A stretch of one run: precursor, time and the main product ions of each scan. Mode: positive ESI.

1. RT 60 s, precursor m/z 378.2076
<peaks>
356.2031=0.230
355.1919=1.000
353.2010=0.218
337.1798=0.165
336.3479=0.141
336.1607=0.161
335.1732=0.448
334.1595=0.185
333.1740=0.153
331.2300=0.399
297.1130=0.137
284.0668=0.165
265.0215=0.157
252.9908=0.149
245.1067=0.161
239.9771=0.157
179.0518=0.165
167.0208=0.165
148.9807=0.141
138.9879=0.234
134.9776=0.202
95.0845=0.161
</peaks>

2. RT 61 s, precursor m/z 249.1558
<peaks>
230.9298=0.115
226.9495=0.093
224.9475=0.144
214.9916=0.167
205.0054=0.170
203.9359=0.122
203.0551=0.100
201.9402=0.137
146.0724=0.104
136.0723=1.000
74.9293=0.148
</peaks>

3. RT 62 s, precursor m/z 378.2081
<peaks>
356.1905=0.227
355.1950=1.000
353.1665=0.157
335.1625=0.681
333.1646=0.407
331.2161=0.181
325.1090=0.153
319.9329=0.227
301.7821=0.190
265.0546=0.199
258.1465=0.218
239.1420=0.167
207.0199=0.157
201.0155=0.208
193.0280=0.153
174.0046=0.162
172.0188=0.176
157.0989=0.181
140.1631=0.236
137.9760=0.176
130.0643=0.162
116.9608=0.292
</peaks>

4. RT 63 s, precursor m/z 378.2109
<peaks>
364.8880=0.110
356.2009=0.207
355.1915=1.000
353.1804=0.194
336.1634=0.179
335.1687=0.530
333.1549=0.188
332.2325=0.113
315.1608=0.163
307.1776=0.141
306.8565=0.113
288.3242=0.116
263.1332=0.135
257.0917=0.144
231.0869=0.151
216.0666=0.122
189.0354=0.141
150.9810=0.144
139.1152=0.110
135.9874=0.125
128.0595=0.132
112.0445=0.122
</peaks>

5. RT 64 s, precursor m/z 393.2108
<peaks>
393.2094=1.000
371.3603=0.019
368.8864=0.022
367.1899=0.030
365.1608=0.025
355.9422=0.022
351.1066=0.016
347.1870=0.102
329.1738=0.031
314.1124=0.017
310.0440=0.025
307.0352=0.019
291.1393=0.015
281.1825=0.016
273.1072=0.015
266.9148=0.015
237.1253=0.016
234.9747=0.020
209.0959=0.018
167.0372=0.028
149.0189=0.025
124.9973=0.015
</peaks>

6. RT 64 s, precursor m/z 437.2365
<peaks>
437.2368=1.000
419.2444=0.042
392.1989=0.054
391.2010=0.046
379.2129=0.117
353.1895=0.060
347.1910=0.041
339.8957=0.046
334.4087=0.060
331.1708=0.044
327.1632=0.042
311.9090=0.044
310.1656=0.054
285.0692=0.057
205.8847=0.064
175.1505=0.050
159.9659=0.072
150.9608=0.044
146.9889=0.040
123.0543=0.042
107.0833=0.062
80.0552=0.040
</peaks>

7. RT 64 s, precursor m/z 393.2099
<peaks>
393.2100=1.000
391.2051=0.032
372.1681=0.018
365.1881=0.026
364.1958=0.022
354.1866=0.025
348.1909=0.032
347.1836=0.084
331.1849=0.032
329.1733=0.047
327.1619=0.064
324.9734=0.017
309.9448=0.021
257.0943=0.017
199.1655=0.025
180.9811=0.017
171.1388=0.015
168.0658=0.018
149.0242=0.084
145.0822=0.016
136.0734=0.017
123.1193=0.021
</peaks>

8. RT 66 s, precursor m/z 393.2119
<peaks>
393.2099=1.000
389.2498=0.017
369.7732=0.028
365.1938=0.064
365.1173=0.017
363.3654=0.020
363.2057=0.015
348.1803=0.038
347.1891=0.081
329.1735=0.029
311.1306=0.021
291.1402=0.020
278.7167=0.023
277.1066=0.015
265.0867=0.016
227.2018=0.027
225.0569=0.030
173.0714=0.019
167.0359=0.024
161.0284=0.016
149.0254=0.038
133.0902=0.016
</peaks>

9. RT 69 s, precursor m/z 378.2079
<peaks>
376.1940=0.112
360.2037=0.119
357.2030=0.208
356.1949=0.244
355.1935=1.000
350.1656=0.112
336.1682=0.142
335.1700=0.419
331.2218=0.116
329.2137=0.142
320.0869=0.152
285.1294=0.149
227.2008=0.132
205.0203=0.129
195.0572=0.155
186.9609=0.129
171.9751=0.142
169.0420=0.112
166.0021=0.116
165.0359=0.112
153.0205=0.135
143.0373=0.129
</peaks>

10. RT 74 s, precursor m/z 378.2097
<peaks>
376.2580=0.133
372.9547=0.145
356.1979=0.339
355.1895=1.000
354.9303=0.129
353.1818=0.492
351.1791=0.141
337.1836=0.286
335.1447=0.278
331.1461=0.198
331.0528=0.165
282.1431=0.145
265.2455=0.125
257.8369=0.214
237.1446=0.157
228.2116=0.129
216.1085=0.133
197.0217=0.121
166.9314=0.141
151.9910=0.149
142.9805=0.153
89.0584=0.141
</peaks>

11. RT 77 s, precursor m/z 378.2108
<peaks>
356.1952=0.271
355.1967=1.000
353.1810=0.425
337.1830=0.313
336.1801=0.215
335.1637=0.279
331.2076=0.253
277.0202=0.146
253.0637=0.172
237.0553=0.253
233.0996=0.146
209.0112=0.155
200.8912=0.159
199.1644=0.155
187.0094=0.197
180.0045=0.176
179.0531=0.197
165.9751=0.193
163.0016=0.146
161.9965=0.146
146.9780=0.176
95.0811=0.163
</peaks>

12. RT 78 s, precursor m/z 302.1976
<peaks>
302.1988=0.318
285.2809=0.124
283.1731=1.000
283.1425=0.120
257.0471=0.124
239.2369=0.146
236.8920=0.120
209.0476=0.112
195.1195=0.229
186.0053=0.116
164.1032=0.165
147.9833=0.112
143.0713=0.105
133.0838=0.521
128.1073=0.176
102.0930=0.933
95.0878=0.139
91.0753=0.270
90.0620=0.169
89.0616=0.315
84.9624=0.157
81.0682=0.154
</peaks>

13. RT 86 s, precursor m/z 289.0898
<peaks>
289.0907=1.000
287.2769=0.108
287.1461=0.271
287.1101=0.118
264.9360=0.088
264.9017=0.157
257.0668=0.088
255.2094=0.121
243.0158=0.085
242.0437=0.078
241.0100=0.124
202.0466=0.088
188.9698=0.118
183.9981=0.105
175.0352=0.114
144.0784=0.118
139.0038=0.095
135.0493=0.121
107.0546=0.121
98.1086=0.127
89.0577=0.141
86.1052=0.118
</peaks>

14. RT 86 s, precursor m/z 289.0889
<peaks>
289.0892=1.000
286.9669=0.057
282.8870=0.067
272.0842=0.041
270.1425=0.033
259.1463=0.051
242.0251=0.072
231.0837=0.119
228.2296=0.023
227.0046=0.035
208.8770=0.067
184.0670=0.067
178.9156=0.061
175.9944=0.051
151.1103=0.068
142.0058=0.072
113.0602=0.080
</peaks>

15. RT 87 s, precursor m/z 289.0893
<peaks>
289.0887=1.000
287.1100=0.051
262.8872=0.056
240.9943=0.047
240.8547=0.056
231.0665=0.066
227.1968=0.043
225.0046=0.082
218.1032=0.049
207.1006=0.043
206.9814=0.053
200.0023=0.049
192.9906=0.058
191.9345=0.062
179.0111=0.043
178.8712=0.074
175.0282=0.070
172.0870=0.053
139.0424=0.029
133.1010=0.080
103.0547=0.049
93.0727=0.070
</peaks>

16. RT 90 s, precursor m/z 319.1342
<peaks>
317.1487=0.745
317.1244=0.724
280.2401=0.702
272.8677=0.553
265.9234=0.702
261.1344=0.617
256.2393=0.617
255.2285=0.957
252.9803=0.553
230.0191=0.957
216.9803=0.532
215.0423=0.830
208.1665=0.596
198.9487=0.596
192.8804=0.681
190.8283=0.617
187.0047=0.681
166.0005=0.638
162.9733=0.915
148.9904=0.596
133.9694=0.724
118.0669=1.000
</peaks>

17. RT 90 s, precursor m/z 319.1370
<peaks>
319.1349=1.000
317.1850=0.070
313.9081=0.058
313.0389=0.054
313.0168=0.056
289.8464=0.074
279.0071=0.165
275.9928=0.064
267.8951=0.109
266.9145=0.044
260.0182=0.048
251.1434=0.058
249.0348=0.062
241.0961=0.066
227.2068=0.074
217.8860=0.060
204.0281=0.091
193.0135=0.050
183.9687=0.070
166.9840=0.070
145.0137=0.064
116.0445=0.074
</peaks>

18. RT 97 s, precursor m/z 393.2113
<peaks>
393.2086=1.000
391.1933=0.034
371.1856=0.027
353.0328=0.023
347.1870=0.127
347.1468=0.019
329.1743=0.040
326.0094=0.025
320.9834=0.020
318.0656=0.018
309.1669=0.021
270.0990=0.025
264.9969=0.023
255.0839=0.019
225.0549=0.037
186.9365=0.023
179.0483=0.026
167.0332=0.018
149.0201=0.096
138.9843=0.018
123.1150=0.018
81.0669=0.029
</peaks>

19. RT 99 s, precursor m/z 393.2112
<peaks>
393.2091=1.000
391.2253=0.017
373.2082=0.017
369.8479=0.017
369.1721=0.026
365.1986=0.040
347.1861=0.094
343.8581=0.024
332.1495=0.017
329.1741=0.034
327.1587=0.025
326.8591=0.024
323.1578=0.018
312.1111=0.020
311.1695=0.024
277.0206=0.020
231.0759=0.017
209.0219=0.019
199.1568=0.019
189.0545=0.021
167.0389=0.029
149.0230=0.047
</peaks>

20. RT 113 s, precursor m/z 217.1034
<peaks>
217.1051=1.000
210.9975=0.112
207.0144=0.049
197.9805=0.049
164.0738=0.107
132.9891=0.071
131.9697=0.081
108.9556=0.083
105.0688=0.078
84.9538=0.129
</peaks>

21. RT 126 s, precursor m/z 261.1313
<peaks>
261.1324=1.000
259.1136=0.153
238.1072=0.144
225.0982=0.123
219.9327=0.080
201.1045=0.092
200.0334=0.080
186.8783=0.068
170.0349=0.071
166.9735=0.098
144.9709=0.129
114.0903=0.095
</peaks>

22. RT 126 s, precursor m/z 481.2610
<peaks>
481.2637=1.000
458.2176=0.045
424.9218=0.026
421.1392=0.025
403.2139=0.023
401.9965=0.046
360.9371=0.034
356.2060=0.031
339.2310=0.048
323.9409=0.022
312.1438=0.026
310.8379=0.026
299.9654=0.045
284.8483=0.021
260.8990=0.026
253.0704=0.032
251.0196=0.021
237.0453=0.024
234.0431=0.027
229.0131=0.028
151.9778=0.022
89.0581=0.103
</peaks>

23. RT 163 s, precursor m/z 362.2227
<peaks>
360.1793=0.029
283.1759=0.021
265.1618=0.023
222.1391=0.025
221.1299=0.031
219.1263=0.025
177.1106=0.212
173.1061=0.025
168.1027=0.022
166.0920=0.022
164.1049=0.033
155.0981=0.062
146.0925=0.044
134.0899=0.080
133.0850=0.809
124.0800=0.305
115.0751=0.025
102.0663=0.218
90.0620=0.072
89.0584=1.000
87.0421=0.081
80.0527=0.154
</peaks>

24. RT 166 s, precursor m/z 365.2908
<peaks>
363.1656=0.023
184.1522=0.129
183.1486=1.000
157.1396=0.072
156.1385=0.656
133.1021=0.021
89.0570=0.031
</peaks>

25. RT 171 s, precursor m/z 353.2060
<peaks>
317.1624=0.028
289.1711=0.025
243.1304=0.026
191.1144=0.020
183.0826=0.082
182.0809=0.820
177.1061=0.020
165.0744=0.125
164.0705=1.000
146.0907=0.028
137.0779=0.074
136.0747=0.513
133.0834=0.047
126.0887=0.026
124.0791=0.025
122.0579=0.026
107.0685=0.025
93.0684=0.034
91.0561=0.027
89.0578=0.051
83.0834=0.055
</peaks>

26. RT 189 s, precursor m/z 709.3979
<peaks>
709.3978=1.000
707.3748=0.038
706.4564=0.031
626.3871=0.027
625.3890=0.023
586.3041=0.055
585.3052=0.117
461.2313=0.022
460.2171=0.090
353.2346=0.022
328.1902=0.025
326.1644=0.046
313.1520=0.018
293.1288=0.113
253.1380=0.019
247.1244=0.022
188.1035=0.030
146.0948=0.020
141.0688=0.020
133.0834=0.062
113.0562=0.020
89.0582=0.062
</peaks>

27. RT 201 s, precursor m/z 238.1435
<peaks>
238.1440=1.000
218.1154=0.030
196.1292=0.029
180.1288=0.021
179.1254=0.091
179.1024=0.032
178.1225=0.657
165.0215=0.026
161.0927=0.038
149.0242=0.033
148.0752=0.069
147.1145=0.032
137.0957=0.024
136.1103=0.118
136.0727=0.037
135.1026=0.016
134.0672=0.039
120.0832=0.019
119.0873=0.022
105.0664=0.033
93.0744=0.035
85.0640=0.022
</peaks>

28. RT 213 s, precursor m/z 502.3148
<peaks>
502.3142=1.000
499.2803=0.172
443.3039=0.119
442.2939=0.188
307.1843=0.107
271.2048=0.154
261.0745=0.101
205.0990=0.198
204.1487=0.109
203.1454=0.410
197.0977=0.143
185.1401=0.113
171.1379=0.125
161.1569=0.101
161.1301=0.305
161.0975=0.103
145.0991=0.309
122.0651=0.099
109.1014=0.164
102.0648=0.101
95.0507=0.148
81.0674=0.103
</peaks>

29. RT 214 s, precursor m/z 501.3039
<peaks>
501.2990=1.000
499.2849=0.093
498.2208=0.072
469.7483=0.077
442.2898=0.078
383.2057=0.075
330.0385=0.109
316.1977=0.074
271.2043=0.141
263.1629=0.146
223.0554=0.071
203.1434=0.175
185.1310=0.090
161.1322=0.113
159.1177=0.091
149.0985=0.090
145.0982=0.100
143.0864=0.071
131.0843=0.104
130.0763=0.117
105.0675=0.099
89.0601=0.181
</peaks>

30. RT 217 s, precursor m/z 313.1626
<peaks>
313.1628=1.000
311.1901=0.046
293.1771=0.016
290.1940=0.015
265.1499=0.022
256.1294=0.046
255.1233=0.033
254.2512=0.015
238.1157=0.047
237.1109=0.153
209.1161=0.138
193.0106=0.018
173.1313=0.020
157.1312=0.029
153.0560=0.019
135.0443=0.016
133.0976=0.038
132.0954=0.017
109.0227=0.016
107.0856=0.020
105.0662=0.025
81.0675=0.033
</peaks>

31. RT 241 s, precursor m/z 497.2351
<peaks>
497.2369=0.930
495.2573=1.000
438.2205=0.036
437.2161=0.195
436.2437=0.065
435.2337=0.181
377.1927=0.036
375.2159=0.047
317.1690=0.042
315.1899=0.036
233.1905=0.037
175.1467=0.111
171.1366=0.118
147.1159=0.039
133.0999=0.101
131.0832=0.040
120.0860=0.035
119.0871=0.039
117.0677=0.035
105.0683=0.035
95.0850=0.035
93.0680=0.048
</peaks>

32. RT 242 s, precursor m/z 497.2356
<peaks>
497.2368=0.806
495.2560=1.000
448.1436=0.020
438.2194=0.044
437.2164=0.180
436.2393=0.073
435.2365=0.197
377.1882=0.042
375.2148=0.040
315.1934=0.024
175.1475=0.096
171.1366=0.141
165.0925=0.023
133.0999=0.026
133.0841=0.051
119.0859=0.059
107.0853=0.024
105.0653=0.020
91.0534=0.022
89.0585=0.039
87.0430=0.028
</peaks>

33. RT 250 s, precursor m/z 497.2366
<peaks>
497.2362=0.786
495.2592=1.000
494.2556=0.064
448.1406=0.075
437.2184=0.225
436.2375=0.060
435.2331=0.262
375.2158=0.073
315.1891=0.066
175.1509=0.071
172.1488=0.084
171.1383=0.250
133.0980=0.076
133.0881=0.070
119.0856=0.054
117.0731=0.067
105.0685=0.049
95.0861=0.094
91.0536=0.061
89.0589=0.050
85.0641=0.048
81.0715=0.051
</peaks>

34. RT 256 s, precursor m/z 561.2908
<peaks>
501.2672=0.031
261.1854=0.103
259.2049=0.084
219.1728=0.023
202.1672=0.148
201.1635=1.000
173.1317=0.031
159.1150=0.070
146.1039=0.055
145.0990=0.161
135.1097=0.026
131.0827=0.111
130.0787=0.037
128.0621=0.024
121.0995=0.045
119.0847=0.044
117.0684=0.094
115.0525=0.021
107.0836=0.037
105.0702=0.038
95.0838=0.036
89.0605=0.046
</peaks>

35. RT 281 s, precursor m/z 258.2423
<peaks>
258.2420=1.000
255.3133=0.006
244.0430=0.009
241.2308=0.011
240.2314=0.105
231.2465=0.019
230.2480=0.264
212.2334=0.016
161.0278=0.009
160.1414=0.008
143.0911=0.007
135.1129=0.008
116.0752=0.007
115.9606=0.007
99.0792=0.011
90.0507=0.009
89.0582=0.009
81.0676=0.009
</peaks>

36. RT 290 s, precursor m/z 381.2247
<peaks>
381.2260=1.000
328.9315=0.048
322.2031=0.056
321.2007=0.136
317.0475=0.046
282.0317=0.107
261.1821=0.059
213.1615=0.045
193.0470=0.139
184.0346=0.062
181.1667=0.051
177.1120=0.063
175.0397=0.088
170.9933=0.056
162.0304=0.046
149.0576=0.059
149.0260=0.122
121.0603=0.046
107.0869=0.074
105.0701=0.122
95.0830=0.115
81.0666=0.086
</peaks>

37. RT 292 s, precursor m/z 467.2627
<peaks>
467.2621=1.000
465.2842=0.096
410.3677=0.010
408.2428=0.022
407.2425=0.224
406.2751=0.012
405.2617=0.014
347.2231=0.056
345.2408=0.014
287.1954=0.020
205.1938=0.022
200.1759=0.036
199.1695=0.365
189.1650=0.018
149.1296=0.021
133.0850=0.012
121.0995=0.017
109.1026=0.013
107.0849=0.020
95.0847=0.015
93.0690=0.013
83.0856=0.017
</peaks>

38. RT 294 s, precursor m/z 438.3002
<peaks>
438.2960=1.000
420.2914=0.213
364.2613=0.074
348.1793=0.098
285.2935=0.047
284.2923=0.127
267.2861=0.127
266.2835=0.834
261.2209=0.049
227.2030=0.038
202.1082=0.055
200.1721=0.138
199.1691=0.851
198.0455=0.039
196.1425=0.036
165.0568=0.039
155.0106=0.040
135.1172=0.035
98.9829=0.035
97.0998=0.039
95.0835=0.045
81.0694=0.038
</peaks>

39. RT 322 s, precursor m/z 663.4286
<peaks>
663.4284=1.000
661.4124=0.512
660.4849=0.013
660.3894=0.012
614.3918=0.011
605.4236=0.013
487.3021=0.010
463.2510=0.012
291.2309=0.012
227.2010=0.019
133.0860=0.044
89.0581=0.026
</peaks>

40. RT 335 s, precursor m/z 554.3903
<peaks>
554.3901=0.087
551.3393=0.022
229.2056=0.021
228.2027=0.131
227.2000=1.000
95.0848=0.023
</peaks>

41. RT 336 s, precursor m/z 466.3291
<peaks>
466.3299=1.000
449.3256=0.024
448.3212=0.174
423.2794=0.027
392.2899=0.072
313.3300=0.032
312.3275=0.287
295.3176=0.173
294.3149=0.735
228.2036=0.067
227.2001=0.257
198.0526=0.043
165.0900=0.029
155.0099=0.083
142.0245=0.033
109.1023=0.028
98.9835=0.016
98.0943=0.016
85.1018=0.017
84.0785=0.021
83.0844=0.046
81.0686=0.023
</peaks>

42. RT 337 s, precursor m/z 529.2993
<peaks>
529.2983=1.000
527.3194=0.016
526.3583=0.010
526.2876=0.012
525.8514=0.010
458.2869=0.031
457.2774=0.128
413.2886=0.013
291.2325=0.013
289.2518=0.014
275.1120=0.047
273.2580=0.014
247.2016=0.012
228.2067=0.017
227.2013=0.058
200.1644=0.012
189.1270=0.012
177.1025=0.010
149.0968=0.011
124.0797=0.011
95.0861=0.010
89.0584=0.021
</peaks>

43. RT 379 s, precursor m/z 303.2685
<peaks>
303.2684=0.543
285.2581=0.151
145.1000=0.122
135.1163=0.145
133.1009=0.218
131.0846=0.210
123.0800=0.212
121.1003=0.283
121.0635=0.147
119.0848=0.260
109.1005=0.193
107.0847=0.207
105.0695=0.145
97.1004=0.192
95.0846=0.479
95.0479=0.146
93.0695=0.207
91.0536=0.193
83.0845=0.313
81.0687=0.307
81.0325=1.000
79.0532=0.199
</peaks>

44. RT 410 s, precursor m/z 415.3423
<peaks>
310.2832=0.220
309.2796=1.000
273.2213=0.141
255.2082=0.118
175.1470=0.026
161.1335=0.031
159.1186=0.032
121.1013=0.022
97.1004=0.020
95.0842=0.055
89.0595=0.023
83.0846=0.042
</peaks>

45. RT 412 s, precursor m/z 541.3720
<peaks>
541.3707=1.000
539.3566=0.015
539.2928=0.018
538.8387=0.010
538.3405=0.032
538.2900=0.119
510.2928=0.010
450.2398=0.010
438.2750=0.011
437.2211=0.006
436.2202=0.011
408.2313=0.011
407.2173=0.007
397.2577=0.006
392.1942=0.012
361.3123=0.014
284.2699=0.011
283.2642=0.025
200.1738=0.006
171.1364=0.007
121.1017=0.006
81.0674=0.007
</peaks>

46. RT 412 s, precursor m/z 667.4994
<peaks>
665.4232=0.140
495.4998=0.040
494.4944=0.105
485.3571=0.022
311.2955=0.060
299.2841=0.026
298.2825=0.209
297.2788=1.000
283.2624=0.092
221.1376=0.025
177.1122=0.045
133.0848=0.073
89.0584=0.076
</peaks>

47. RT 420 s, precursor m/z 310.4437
<peaks>
198.9176=0.273
181.2343=0.364
181.1804=0.208
167.2138=0.688
156.2057=0.234
149.1936=0.747
142.1871=0.221
135.1744=0.922
128.1595=0.630
123.1652=0.240
121.1590=0.532
114.1401=0.610
113.9763=0.221
111.1263=0.662
109.1458=0.584
97.1032=0.474
96.1301=0.195
95.1260=0.961
93.1076=0.195
87.0818=0.201
86.0936=0.442
81.1031=1.000
</peaks>

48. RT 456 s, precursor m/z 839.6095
<peaks>
835.5767=0.025
256.2349=0.172
255.2318=0.999
228.2036=0.074
227.2005=0.451
200.1723=0.050
199.1690=0.435
172.1408=0.089
171.1376=1.000
</peaks>

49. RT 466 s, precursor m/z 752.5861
<peaks>
752.5876=0.749
749.5234=0.069
748.5311=0.061
340.3301=0.024
339.3257=0.135
311.2964=0.038
284.2647=0.026
283.2637=0.081
256.2368=0.209
255.2315=0.860
228.2036=0.064
227.2006=0.595
200.1734=0.067
199.1693=0.612
172.1407=0.087
171.1378=1.000
143.1067=0.051
133.0847=0.038
109.1011=0.031
89.0601=0.036
</peaks>

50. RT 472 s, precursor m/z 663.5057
<peaks>
660.4715=0.045
340.3291=0.182
339.3262=1.000
256.2353=0.083
255.2319=0.612
228.2020=0.030
227.2000=0.187
200.1729=0.022
199.1686=0.185
172.1406=0.068
171.1374=0.569
133.0855=0.050
89.0595=0.050
</peaks>

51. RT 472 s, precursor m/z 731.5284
<peaks>
731.5283=1.000
729.5135=0.875
340.3276=0.036
339.3238=0.031
227.2018=0.026
</peaks>

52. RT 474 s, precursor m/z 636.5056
<peaks>
636.5067=0.308
621.4960=0.043
441.2831=0.025
340.3302=0.113
339.3262=0.469
311.2946=0.115
256.2357=0.131
255.2319=0.971
228.2052=0.096
227.2006=0.823
200.1726=0.114
199.1689=0.742
177.1114=0.023
172.1411=0.081
171.1377=1.000
133.0846=0.027
89.0592=0.024
85.1015=0.022
</peaks>

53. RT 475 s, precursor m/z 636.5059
<peaks>
636.5060=0.256
621.4898=0.025
340.3315=0.051
339.3273=0.362
312.2978=0.022
311.2939=0.133
256.2343=0.137
255.2321=0.914
228.2030=0.033
227.2001=0.218
199.1696=0.184
172.1421=0.076
171.1379=1.000
133.0877=0.023
</peaks>

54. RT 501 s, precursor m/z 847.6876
<peaks>
845.5964=0.128
312.2991=0.031
311.2944=0.135
285.2684=0.023
284.2664=0.194
283.2631=1.000
256.2346=0.026
255.2316=0.127
</peaks>

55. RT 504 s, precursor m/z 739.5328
<peaks>
739.5339=1.000
737.5933=0.017
736.5925=0.035
735.5797=0.006
595.4156=0.007
457.2794=0.009
367.3573=0.018
311.2947=0.013
310.2821=0.013
309.2789=0.014
284.2653=0.007
283.2649=0.025
255.2334=0.011
229.2058=0.007
228.2042=0.049
227.2003=0.148
199.1679=0.013
172.1406=0.009
171.1371=0.039
</peaks>

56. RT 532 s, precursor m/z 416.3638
<peaks>
416.3645=1.000
414.3835=0.021
205.1218=0.038
191.1055=0.164
177.0900=0.064
176.0827=0.033
163.0738=0.019
152.0806=0.086
151.0748=0.895
150.0673=0.112
149.0933=0.020
145.1028=0.020
135.0810=0.039
123.0793=0.060
122.0712=0.045
107.0484=0.028
</peaks>

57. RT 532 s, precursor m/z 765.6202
<peaks>
765.6218=1.000
762.6241=0.014
762.5967=0.015
312.2975=0.042
311.2937=0.121
309.2779=0.049
285.2660=0.036
284.2675=0.096
283.2640=0.105
256.2340=0.091
255.2313=0.535
229.2037=0.012
228.2047=0.051
227.2002=0.505
199.1698=0.095
175.1327=0.011
171.1376=0.075
117.0895=0.014
</peaks>

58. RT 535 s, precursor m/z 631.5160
<peaks>
283.2640=0.044
256.2358=0.168
255.2322=1.000
228.2045=0.146
227.2008=1.000
199.1691=0.032
</peaks>

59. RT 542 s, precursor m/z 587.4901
<peaks>
474.3185=0.047
418.2546=0.036
312.2998=0.028
311.2932=0.057
306.1225=0.025
284.2664=0.024
283.2599=0.175
256.2374=0.194
255.2321=0.903
250.0611=0.031
229.2103=0.023
228.2043=0.133
227.2009=1.000
200.1738=0.026
199.1690=0.172
171.1358=0.033
</peaks>

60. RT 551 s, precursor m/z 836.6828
<peaks>
836.6838=1.000
834.6655=0.124
311.2925=0.048
310.2836=0.049
309.2788=0.230
284.2662=0.090
283.2636=0.509
256.2363=0.055
255.2318=0.326
228.2032=0.113
227.2006=0.770
199.1694=0.048
</peaks>

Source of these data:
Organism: Homo sapiens
Instrument: maXis
Study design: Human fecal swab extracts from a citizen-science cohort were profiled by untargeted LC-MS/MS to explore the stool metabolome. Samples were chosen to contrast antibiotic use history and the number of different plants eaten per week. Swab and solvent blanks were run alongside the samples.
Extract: 90% ethanol
Material: feces (swab extract)
Project: AMG 500 09202016
